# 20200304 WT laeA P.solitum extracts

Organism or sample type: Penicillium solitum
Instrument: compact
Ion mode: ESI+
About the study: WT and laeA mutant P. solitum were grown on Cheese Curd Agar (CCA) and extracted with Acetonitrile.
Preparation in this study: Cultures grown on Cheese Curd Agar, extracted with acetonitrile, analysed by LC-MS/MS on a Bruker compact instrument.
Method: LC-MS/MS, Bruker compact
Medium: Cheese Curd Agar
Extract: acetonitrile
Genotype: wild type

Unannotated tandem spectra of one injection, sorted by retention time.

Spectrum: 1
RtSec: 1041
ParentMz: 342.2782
productMz: [120.9954, 189.0214, 204.0893, 232.9849, 240.1763, 241.2339, 243.2244, 271.1509, 340.3096, 340.3937]
I: [12, 11, 12, 12, 14, 11, 11, 24, 12, 100]

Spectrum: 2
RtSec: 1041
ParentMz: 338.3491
productMz: [95.0855, 97.1031, 100.0761, 107.0878, 109.0998, 111.0838, 114.0912, 128.1038, 135.0042, 232.0934]
I: [39, 70, 62, 45, 48, 40, 56, 38, 100, 42]

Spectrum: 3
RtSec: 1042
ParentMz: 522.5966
productMz: [129.9877, 158.9637, 226.9501, 318.2339, 318.2614, 437.1970, 457.2763, 520.2802, 520.3777, 522.5950]
I: [7, 5, 11, 3, 4, 3, 4, 4, 6, 100]

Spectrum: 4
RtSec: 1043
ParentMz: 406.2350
productMz: [119.0857, 132.9890, 135.0034, 142.0607, 196.1111, 232.0900, 292.1207, 293.1363, 336.2419, 390.2106]
I: [24, 34, 100, 43, 58, 34, 26, 64, 18, 18]

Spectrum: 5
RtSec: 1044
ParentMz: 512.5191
productMz: [129.9873, 135.0033, 228.2285, 256.2618, 257.2637, 274.2692, 283.2621, 284.2692, 311.3007, 510.3777]
I: [13, 19, 17, 100, 12, 12, 73, 29, 14, 12]

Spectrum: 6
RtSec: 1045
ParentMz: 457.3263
productMz: [129.9851, 301.1293, 302.2414, 320.2553, 320.9515, 321.2578, 323.1224, 391.1061, 455.2052, 455.3287]
I: [19, 18, 19, 100, 19, 34, 32, 21, 56, 56]

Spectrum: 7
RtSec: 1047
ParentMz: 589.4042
productMz: [107.9715, 129.9885, 158.9660, 216.9278, 226.9544, 233.0788, 318.2371, 347.2061, 587.4146, 587.5723]
I: [15, 52, 22, 19, 57, 17, 100, 18, 29, 19]

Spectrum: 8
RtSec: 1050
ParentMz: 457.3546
productMz: [95.0829, 118.9715, 129.9889, 227.2072, 302.2544, 320.2572, 321.2632, 323.1178, 455.3352, 457.3487]
I: [1, 1, 2, 1, 1, 5, 1, 1, 2, 100]

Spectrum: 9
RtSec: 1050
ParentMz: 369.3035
productMz: [129.9885, 204.0659, 232.0939, 232.9737, 281.2422, 283.2603, 324.3224, 324.3528, 325.3222, 369.3021]
I: [12, 10, 31, 11, 11, 36, 34, 18, 12, 100]

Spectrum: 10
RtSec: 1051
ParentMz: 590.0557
productMz: [129.9884, 158.9652, 226.9483, 232.9855, 318.2406, 319.2455, 320.2759, 587.5613, 588.4541, 590.0567]
I: [15, 31, 30, 9, 20, 10, 10, 10, 8, 100]

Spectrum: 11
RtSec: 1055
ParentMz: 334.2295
productMz: [119.0853, 120.0873, 123.1198, 129.9874, 132.9860, 199.0023, 204.9813, 240.2754, 332.2160, 332.3316]
I: [32, 7, 9, 100, 12, 7, 8, 23, 13, 14]

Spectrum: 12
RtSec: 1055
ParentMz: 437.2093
productMz: [129.9897, 232.0938, 232.9863, 299.0273, 302.1635, 304.3099, 315.1517, 371.1603, 435.2031, 435.2681]
I: [64, 100, 59, 33, 36, 35, 34, 43, 47, 66]

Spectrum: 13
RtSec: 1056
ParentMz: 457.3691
productMz: [118.9684, 129.9855, 132.9870, 184.9791, 319.2433, 320.2549, 321.2673, 323.1279, 439.2313, 455.3538]
I: [19, 36, 27, 19, 20, 100, 26, 31, 18, 41]

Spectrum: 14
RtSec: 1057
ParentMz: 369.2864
productMz: [129.9850, 188.9905, 232.0901, 232.9735, 269.2525, 283.1081, 283.2629, 324.3251, 325.3273, 367.1567]
I: [88, 44, 100, 41, 26, 25, 91, 91, 34, 25]

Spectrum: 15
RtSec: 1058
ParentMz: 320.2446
productMz: [318.2404]
I: [100]

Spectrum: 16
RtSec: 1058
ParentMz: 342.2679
productMz: [112.0407, 128.9562, 155.1495, 157.1066, 164.9224, 252.8987, 302.0756, 340.3587, 340.3953, 342.2670]
I: [9, 16, 11, 11, 10, 9, 9, 34, 100, 35]

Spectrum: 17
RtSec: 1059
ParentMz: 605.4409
productMz: [107.9674, 129.9897, 158.9651, 197.9764, 226.9495, 265.9624, 334.2289, 537.3457, 603.3311, 603.4478]
I: [16, 100, 46, 19, 71, 100, 19, 42, 16, 50]

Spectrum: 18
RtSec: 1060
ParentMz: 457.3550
productMz: [118.9743, 129.9845, 167.1028, 200.2000, 313.1795, 319.2416, 320.2546, 321.2630, 455.3364, 457.3502]
I: [1, 2, 1, 1, 1, 1, 4, 1, 2, 100]

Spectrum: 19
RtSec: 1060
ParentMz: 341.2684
productMz: [97.0637, 111.0803, 114.0930, 129.9861, 134.1267, 135.0027, 186.2219, 232.0902, 232.9769, 339.1221]
I: [30, 42, 22, 36, 23, 100, 27, 39, 29, 27]

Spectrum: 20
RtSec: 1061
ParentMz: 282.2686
productMz: [95.0854, 97.0648, 97.1022, 100.0735, 107.0834, 109.1045, 111.0798, 111.1175, 114.0913, 135.1146]
I: [100, 34, 75, 48, 44, 25, 21, 25, 29, 36]

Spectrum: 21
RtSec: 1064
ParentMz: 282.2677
productMz: [95.0850, 97.0655, 97.1014, 98.1049, 100.0758, 107.0867, 109.0991, 111.0793, 121.0987, 135.1163]
I: [100, 98, 100, 30, 68, 64, 54, 60, 62, 34]

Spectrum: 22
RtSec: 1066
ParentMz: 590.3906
productMz: [129.9892, 158.9622, 199.1629, 226.9564, 236.9969, 262.1107, 317.2333, 318.2346, 320.2604, 321.0971]
I: [78, 78, 34, 100, 38, 35, 30, 96, 30, 30]

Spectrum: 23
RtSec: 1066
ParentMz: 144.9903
productMz: [103.9565, 105.9526, 121.9657, 122.9679, 123.9628, 128.9630, 131.9624, 133.9605, 135.9846, 137.9775]
I: [20, 12, 100, 5, 47, 4, 89, 44, 6, 8]

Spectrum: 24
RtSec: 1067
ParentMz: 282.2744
productMz: [95.0870, 97.0658, 97.1020, 100.0759, 107.0860, 109.1007, 111.0835, 114.0918, 123.1187, 135.1146]
I: [100, 59, 64, 54, 52, 30, 16, 19, 13, 16]

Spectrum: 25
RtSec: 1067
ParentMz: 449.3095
productMz: [158.9767, 226.9479, 243.9465, 343.2180, 447.2335, 447.2852, 447.3191]
I: [85, 98, 82, 70, 62, 92, 100]

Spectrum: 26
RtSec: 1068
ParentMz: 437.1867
productMz: [129.9863, 135.0054, 137.1018, 232.0872, 232.9766, 235.0094, 303.1279, 318.2333, 334.2223, 435.2218]
I: [88, 85, 45, 100, 70, 42, 93, 45, 57, 86]

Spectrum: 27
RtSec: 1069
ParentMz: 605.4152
productMz: [129.9866, 158.9668, 197.9763, 226.9606, 232.9844, 265.9655, 336.2657, 537.3374, 603.4295, 605.4205]
I: [9, 3, 3, 4, 1, 9, 2, 1, 2, 100]

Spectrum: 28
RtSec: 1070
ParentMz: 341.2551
productMz: [109.1009, 129.9861, 135.0057, 135.0382, 174.1920, 205.0396, 230.9004, 232.1061, 233.0878, 236.0918]
I: [38, 60, 100, 30, 27, 38, 31, 31, 39, 29]

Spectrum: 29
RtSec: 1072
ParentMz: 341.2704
productMz: [97.1066, 100.0750, 107.0832, 121.1064, 129.9882, 143.1090, 155.1499, 165.0131, 188.9998, 297.1720]
I: [78, 46, 45, 45, 100, 42, 53, 60, 47, 49]

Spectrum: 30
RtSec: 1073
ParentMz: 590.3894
productMz: [134.9992, 226.9509, 265.9662, 281.9034, 294.9643, 318.2415, 320.2568, 523.2797, 588.4335, 590.3982]
I: [3, 19, 4, 3, 3, 10, 9, 3, 4, 100]

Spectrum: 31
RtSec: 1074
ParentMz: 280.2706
productMz: [95.0844, 97.0666, 97.1013, 100.0753, 107.0857, 109.0996, 114.0908, 121.1020, 128.1077, 135.1159]
I: [96, 69, 100, 51, 47, 33, 38, 61, 19, 27]

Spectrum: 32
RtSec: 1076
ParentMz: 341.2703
productMz: [111.0707, 131.0922, 135.0022, 136.0060, 151.0808, 232.9780, 233.0900, 233.9732, 339.1469, 341.2699]
I: [9, 8, 23, 10, 10, 8, 8, 9, 14, 100]

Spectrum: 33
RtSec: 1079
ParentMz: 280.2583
productMz: [95.0863, 97.0657, 97.1029, 100.0755, 107.0843, 109.1008, 111.0819, 114.0911, 121.1014, 123.1166]
I: [100, 54, 71, 46, 48, 77, 36, 27, 47, 26]

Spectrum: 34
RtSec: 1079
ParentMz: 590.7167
productMz: [107.9663, 129.9867, 134.9999, 158.9694, 197.9776, 226.9512, 318.2457, 319.2375, 320.2613, 588.4243]
I: [18, 30, 30, 60, 33, 100, 73, 28, 18, 23]

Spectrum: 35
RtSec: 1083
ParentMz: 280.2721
productMz: [95.0860, 97.0634, 97.1040, 100.0771, 107.0866, 109.1024, 111.0805, 111.1150, 114.0901, 135.1179]
I: [100, 26, 39, 45, 47, 34, 27, 21, 36, 29]

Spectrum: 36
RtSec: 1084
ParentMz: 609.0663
productMz: [135.0063, 203.0640, 226.9505, 232.9719, 265.9639, 318.2427, 590.0559, 606.4357, 607.4374, 609.0654]
I: [17, 17, 23, 10, 18, 13, 11, 100, 39, 92]

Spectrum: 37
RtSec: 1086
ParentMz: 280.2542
productMz: [95.0860, 97.0655, 97.1027, 100.0759, 107.0857, 109.0998, 111.0788, 114.0901, 121.0994, 125.0967]
I: [100, 56, 71, 64, 57, 60, 48, 37, 36, 21]

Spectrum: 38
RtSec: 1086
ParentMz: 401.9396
productMz: [129.9872, 158.9626, 226.9542, 283.2642, 293.1403, 311.2954, 332.2253, 334.2405, 336.2467, 399.3058]
I: [100, 11, 13, 14, 13, 38, 9, 11, 13, 10]

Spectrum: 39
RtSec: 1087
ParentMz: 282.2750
productMz: [95.0850, 97.1035, 100.0770, 100.1126, 107.0888, 109.1066, 111.1164, 114.0895, 121.1011, 240.2639]
I: [100, 39, 49, 28, 52, 35, 30, 28, 36, 32]

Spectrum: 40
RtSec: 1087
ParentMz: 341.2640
productMz: [96.0809, 115.9731, 135.0024, 137.9300, 170.9619, 188.9925, 214.0959, 232.0986, 232.9822, 341.2637]
I: [11, 10, 15, 12, 9, 14, 12, 10, 16, 100]

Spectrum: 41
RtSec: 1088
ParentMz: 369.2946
productMz: [129.9926, 232.0928, 233.0907, 274.1351, 281.2632, 281.3008, 283.2635, 324.3293, 324.3710, 325.3354]
I: [49, 51, 56, 43, 53, 55, 98, 100, 47, 95]

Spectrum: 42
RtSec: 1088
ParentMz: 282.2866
productMz: [95.0853, 96.0875, 97.0640, 97.1046, 100.0773, 107.0879, 109.1002, 111.0813, 114.0902, 125.0982]
I: [100, 28, 66, 45, 72, 34, 36, 37, 83, 29]

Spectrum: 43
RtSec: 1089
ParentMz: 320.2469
productMz: [318.2405]
I: [100]

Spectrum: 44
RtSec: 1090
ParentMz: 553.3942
productMz: [129.9875, 226.9591, 241.0505, 265.9821, 313.1775, 314.1859, 550.6272, 551.3525, 551.4664, 551.6365]
I: [14, 12, 10, 11, 100, 26, 33, 70, 10, 63]

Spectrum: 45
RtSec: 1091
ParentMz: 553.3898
productMz: [129.9908, 263.1946, 265.9514, 313.1791, 314.1838, 550.6298, 551.3676, 551.4569, 551.6292, 551.6921]
I: [24, 21, 13, 100, 31, 46, 68, 18, 73, 13]

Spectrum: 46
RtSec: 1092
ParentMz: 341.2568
productMz: [118.9687, 129.9883, 135.0026, 145.0232, 161.0233, 168.1376, 188.9911, 232.0828, 232.9752, 324.2918]
I: [56, 40, 100, 36, 29, 26, 35, 50, 40, 30]

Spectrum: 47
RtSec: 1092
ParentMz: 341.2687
productMz: [107.9708, 110.1036, 135.0042, 183.0066, 200.9857, 232.0922, 233.1342, 280.2769, 283.2849, 341.2657]
I: [7, 8, 46, 9, 8, 15, 8, 7, 7, 100]

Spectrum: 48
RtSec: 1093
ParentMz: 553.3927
productMz: [107.9674, 129.9897, 197.9827, 265.9622, 313.1801, 314.1849, 550.6374, 550.7090, 551.3586, 551.6323]
I: [19, 16, 17, 19, 100, 24, 54, 19, 66, 72]

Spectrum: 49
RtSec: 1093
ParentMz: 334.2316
productMz: [119.0865, 120.0882, 129.9884, 158.9664, 197.9742, 212.2422, 224.0883, 240.2734, 332.2153, 332.3412]
I: [55, 25, 100, 10, 9, 9, 9, 21, 12, 12]

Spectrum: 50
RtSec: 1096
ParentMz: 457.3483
productMz: [118.9724, 129.9849, 184.9860, 319.2390, 320.2522, 321.2540, 329.0930, 455.1984, 455.3263, 457.3500]
I: [2, 3, 2, 1, 7, 3, 1, 1, 1, 100]

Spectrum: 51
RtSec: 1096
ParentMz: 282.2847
productMz: [95.0889, 96.0908, 97.0664, 97.1016, 100.0757, 107.0856, 111.0805, 111.1203, 135.1186, 151.1505]
I: [42, 13, 44, 100, 34, 44, 26, 18, 25, 22]

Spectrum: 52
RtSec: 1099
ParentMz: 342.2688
productMz: [107.9632, 111.1253, 156.0270, 186.2207, 205.0811, 261.2198, 273.1620, 326.1863, 340.3918, 342.2680]
I: [23, 15, 16, 22, 27, 16, 30, 18, 100, 86]

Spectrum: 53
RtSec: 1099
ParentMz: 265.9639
productMz: [97.0621, 98.9860, 102.0995, 108.0903, 129.1449, 129.9851, 132.9965, 135.0916, 149.0017, 164.8946]
I: [9, 10, 12, 8, 9, 100, 8, 9, 7, 16]

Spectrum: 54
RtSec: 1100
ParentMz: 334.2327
productMz: [119.0856, 120.0887, 129.9863, 132.9852, 132.9998, 198.9915, 212.2409, 240.2711, 332.2072, 334.2303]
I: [45, 11, 100, 5, 5, 8, 8, 9, 8, 10]

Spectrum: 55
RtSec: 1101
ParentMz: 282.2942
productMz: [95.0860, 97.0634, 97.1012, 100.0751, 107.0843, 109.1006, 111.0810, 114.0909, 121.1026, 123.1171]
I: [85, 44, 100, 62, 63, 57, 42, 46, 57, 40]

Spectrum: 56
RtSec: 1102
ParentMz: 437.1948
productMz: [132.9839, 138.1360, 162.0642, 194.1166, 232.0861, 232.1059, 232.9816, 271.0644, 435.2356, 437.1918]
I: [7, 8, 7, 10, 18, 15, 23, 7, 10, 100]

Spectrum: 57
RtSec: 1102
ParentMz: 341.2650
productMz: [100.0744, 135.0074, 161.0137, 173.0839, 204.0625, 205.0823, 208.1481, 232.0840, 284.2834, 341.2646]
I: [10, 22, 11, 10, 10, 9, 10, 26, 10, 100]

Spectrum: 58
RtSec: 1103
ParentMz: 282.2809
productMz: [95.0856, 97.0651, 97.1019, 100.0775, 107.0844, 109.1030, 111.0821, 111.1166, 114.0867, 121.0977]
I: [81, 46, 100, 27, 61, 23, 36, 29, 31, 20]

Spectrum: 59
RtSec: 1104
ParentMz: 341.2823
productMz: [97.1028, 107.0932, 107.9720, 109.0989, 118.9768, 135.0029, 184.9731, 188.9849, 232.0891, 255.2340]
I: [100, 37, 38, 42, 33, 82, 41, 34, 56, 55]

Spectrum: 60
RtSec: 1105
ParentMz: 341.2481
productMz: [95.0864, 118.9750, 120.9840, 135.0020, 136.0024, 139.1184, 195.0877, 242.2474, 296.2990, 339.1279]
I: [88, 100, 41, 90, 32, 38, 33, 34, 53, 37]

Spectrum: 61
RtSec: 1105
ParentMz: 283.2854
productMz: [95.0849, 97.0645, 97.1018, 100.0745, 107.0885, 109.1003, 111.0806, 111.1178, 114.0907, 121.0990]
I: [83, 70, 100, 50, 54, 30, 35, 31, 38, 24]

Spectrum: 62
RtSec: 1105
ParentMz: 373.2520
productMz: [118.9745, 129.9895, 151.9659, 170.9625, 218.0731, 255.2338, 282.3174, 283.2635, 371.2891, 373.2572]
I: [3, 37, 5, 4, 3, 6, 4, 31, 4, 100]

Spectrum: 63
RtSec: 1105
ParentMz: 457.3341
productMz: [129.9865, 184.9802, 255.0564, 283.2662, 315.1252, 319.2426, 320.2572, 321.2654, 323.1227, 455.3359]
I: [42, 17, 18, 22, 17, 35, 100, 20, 24, 19]

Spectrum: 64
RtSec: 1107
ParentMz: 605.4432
productMz: [118.9732, 120.9856, 129.9882, 158.9636, 197.9747, 226.9508, 265.9591, 266.9880, 537.3429, 603.4340]
I: [14, 15, 70, 55, 46, 93, 100, 15, 20, 18]

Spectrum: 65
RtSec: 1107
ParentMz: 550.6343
productMz: [129.9874, 174.0127, 226.9616, 232.9768, 313.1786, 323.1322, 377.2382, 548.4240, 548.4700, 550.6262]
I: [8, 4, 5, 3, 7, 3, 3, 5, 4, 100]

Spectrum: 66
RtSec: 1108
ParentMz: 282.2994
productMz: [95.0860, 97.0656, 97.1010, 100.0761, 107.0869, 109.1015, 111.0816, 111.1174, 114.0920, 121.1005]
I: [92, 70, 100, 60, 30, 45, 28, 25, 46, 27]

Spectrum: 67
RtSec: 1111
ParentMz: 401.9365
productMz: [129.9876, 158.9668, 226.9535, 283.2654, 284.2609, 293.1390, 311.2963, 312.2958, 334.2456, 400.3144]
I: [100, 13, 8, 21, 6, 9, 31, 10, 6, 11]

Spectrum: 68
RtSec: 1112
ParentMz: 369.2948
productMz: [129.9863, 165.0083, 188.9953, 207.0066, 232.0937, 232.9837, 283.2638, 324.3305, 325.3275, 369.2982]
I: [21, 6, 13, 8, 25, 13, 37, 63, 13, 100]

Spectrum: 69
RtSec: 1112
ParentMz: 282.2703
productMz: [95.0854, 97.1015, 100.0752, 107.0839, 109.1011, 111.0797, 114.0947, 121.1023, 128.1084, 135.1175]
I: [92, 100, 62, 62, 41, 31, 38, 42, 30, 31]

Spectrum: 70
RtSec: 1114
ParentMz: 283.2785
productMz: [95.0854, 97.0660, 97.1008, 100.0749, 107.0866, 111.0796, 114.0907, 121.1001, 135.1172, 162.9051]
I: [80, 51, 100, 53, 48, 29, 30, 24, 42, 23]

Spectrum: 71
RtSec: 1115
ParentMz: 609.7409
productMz: [129.9886, 135.0033, 190.0454, 232.0933, 232.9730, 270.9814, 316.2262, 318.2404, 607.4217, 609.7407]
I: [9, 19, 5, 7, 6, 10, 8, 9, 11, 100]

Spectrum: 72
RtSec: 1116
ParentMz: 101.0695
productMz: [99.0910]
I: [100]

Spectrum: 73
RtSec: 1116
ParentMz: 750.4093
productMz: [122.9422, 158.9659, 226.9516, 228.9530, 362.9222, 709.3817, 709.4796, 710.4013, 711.3792, 712.3860]
I: [9, 18, 76, 11, 12, 100, 25, 39, 58, 16]

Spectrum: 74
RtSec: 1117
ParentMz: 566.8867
productMz: [129.9941, 158.9673, 218.0797, 220.9331, 226.9551, 236.9227, 288.9109, 366.8214, 543.0151, 565.3579]
I: [12, 54, 10, 15, 100, 14, 15, 12, 14, 19]

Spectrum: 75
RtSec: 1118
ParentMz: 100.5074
productMz: [95.0128, 95.9516, 97.0122, 97.9335, 98.9599]
I: [25, 34, 43, 23, 100]

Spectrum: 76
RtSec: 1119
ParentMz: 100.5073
productMz: [94.9395, 95.9550, 97.9349, 97.9683, 98.9608]
I: [16, 9, 9, 17, 100]

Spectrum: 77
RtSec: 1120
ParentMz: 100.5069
productMz: [95.9520, 96.9411, 97.9510, 98.0019, 98.9643]
I: [73, 67, 55, 74, 100]

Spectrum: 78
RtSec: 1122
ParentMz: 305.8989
productMz: [111.8683, 129.8792, 157.8717, 173.8674, 189.8742, 190.8732, 200.8750, 207.8727, 208.8905, 218.8666]
I: [30, 100, 25, 27, 28, 40, 48, 26, 30, 26]

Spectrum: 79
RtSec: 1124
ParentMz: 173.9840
productMz: [97.9689, 104.0075, 108.9592, 122.0216, 125.9631, 131.9288, 132.0032, 133.9277, 149.9377, 150.0133]
I: [41, 27, 39, 25, 37, 47, 100, 47, 45, 38]

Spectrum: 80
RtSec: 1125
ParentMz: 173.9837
productMz: [97.9672, 104.0089, 126.9717, 130.9687, 131.9297, 132.0042, 133.9263, 137.9635, 141.9585, 150.0134]
I: [33, 55, 32, 30, 100, 65, 40, 27, 42, 58]

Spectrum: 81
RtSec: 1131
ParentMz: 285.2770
productMz: [110.0704, 128.8741, 172.8631, 180.8833, 190.8714, 199.8694, 200.8666, 201.8681, 208.8828, 226.8900]
I: [43, 25, 59, 21, 100, 21, 76, 33, 26, 21]

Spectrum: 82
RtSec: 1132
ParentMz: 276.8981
productMz: [97.9696, 113.9633, 127.8630, 129.8810, 130.9781, 131.9728, 166.9716, 172.8683, 173.8703, 175.9176]
I: [14, 100, 14, 12, 14, 11, 17, 10, 14, 11]

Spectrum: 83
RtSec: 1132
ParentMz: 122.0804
productMz: [97.9534, 99.9487, 100.9432, 102.9446, 107.9483, 109.9443, 110.9450, 113.9657, 116.9690, 117.9606]
I: [5, 100, 13, 3, 8, 58, 4, 5, 3, 8]

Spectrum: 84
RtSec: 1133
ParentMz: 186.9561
productMz: [97.9687, 100.9379, 112.9546, 113.9627, 116.9717, 117.9767, 118.9687, 126.9676, 127.9736, 128.9649]
I: [36, 28, 22, 20, 100, 21, 47, 98, 22, 34]

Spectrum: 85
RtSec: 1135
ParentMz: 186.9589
productMz: [97.9688, 100.9308, 108.9562, 116.9704, 118.9429, 118.9666, 122.9704, 126.9670, 128.9402, 128.9646]
I: [31, 16, 11, 100, 31, 36, 11, 77, 16, 37]

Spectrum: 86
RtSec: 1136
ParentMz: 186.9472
productMz: [97.9701, 113.9634, 116.9725, 117.9780, 118.9413, 118.9671, 126.9676, 127.9731, 128.9378, 128.9622]
I: [23, 21, 100, 24, 25, 41, 58, 19, 16, 46]

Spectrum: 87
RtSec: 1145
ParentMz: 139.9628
productMz: [95.0492, 97.9692, 99.9475, 100.9430, 109.9426, 113.9633, 116.9714, 118.9421, 123.9582, 128.9388]
I: [15, 100, 30, 19, 27, 78, 18, 36, 16, 26]

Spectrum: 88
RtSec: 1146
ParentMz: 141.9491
productMz: [97.9705, 100.9341, 113.9644, 115.9785, 116.9709, 118.9423, 126.9682, 128.9359, 131.9583, 136.9540]
I: [100, 37, 52, 23, 28, 30, 16, 57, 26, 29]

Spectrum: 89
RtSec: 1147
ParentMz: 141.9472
productMz: [97.9689, 98.9871, 99.9359, 100.9329, 111.9696, 113.9626, 118.9405, 122.9645, 123.9588, 128.9415]
I: [100, 12, 27, 26, 14, 67, 41, 14, 11, 29]

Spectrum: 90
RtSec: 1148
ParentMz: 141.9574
productMz: [95.9762, 97.9690, 98.9829, 99.9350, 100.9326, 113.9631, 116.9700, 118.9431, 126.9680, 128.9366]
I: [6, 100, 6, 7, 11, 43, 5, 23, 8, 12]

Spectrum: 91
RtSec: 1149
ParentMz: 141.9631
productMz: [97.9695, 98.9834, 99.9349, 99.9481, 100.9332, 113.9653, 114.9829, 116.9759, 118.9424, 128.9363]
I: [97, 30, 17, 19, 22, 100, 17, 20, 47, 21]

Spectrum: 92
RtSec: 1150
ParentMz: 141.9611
productMz: [96.0109, 97.9670, 99.9446, 111.9836, 113.9631, 114.9573, 116.9745, 118.9425, 122.9645, 131.9712]
I: [26, 87, 27, 20, 100, 24, 31, 51, 31, 37]

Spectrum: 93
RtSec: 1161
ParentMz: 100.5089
productMz: [98.9455, 98.9632]
I: [60, 100]

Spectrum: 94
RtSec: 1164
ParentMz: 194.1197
productMz: [100.9428, 102.9487, 107.0519, 107.9617, 108.0519, 135.0438, 136.0512, 153.0235, 162.9012, 170.9113]
I: [13, 17, 100, 30, 14, 66, 21, 14, 21, 22]

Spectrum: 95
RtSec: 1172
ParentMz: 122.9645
productMz: [99.9471, 100.9419, 109.9437]
I: [100, 8, 25]

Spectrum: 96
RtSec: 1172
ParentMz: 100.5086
productMz: [95.9564, 98.9882]
I: [100, 82]

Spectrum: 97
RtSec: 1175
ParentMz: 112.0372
productMz: [95.9533, 96.0106, 97.9367, 97.9665, 98.9607, 99.9483, 100.9448, 103.0180, 104.9625, 109.9431]
I: [6, 5, 4, 3, 5, 100, 12, 3, 5, 62]

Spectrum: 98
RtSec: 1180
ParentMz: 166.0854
productMz: [103.0533, 103.0766, 104.0568, 111.9355, 120.0805, 121.0824, 126.9354, 131.9815, 133.0114, 162.8964]
I: [100, 7, 11, 9, 58, 11, 6, 8, 10, 6]

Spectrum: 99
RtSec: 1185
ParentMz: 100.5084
productMz: [97.0076, 97.9306, 98.9477, 98.9603, 98.9870]
I: [58, 55, 51, 63, 100]

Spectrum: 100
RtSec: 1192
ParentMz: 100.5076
productMz: [95.9629, 96.0118, 97.9515, 98.9843]
I: [49, 100, 51, 57]
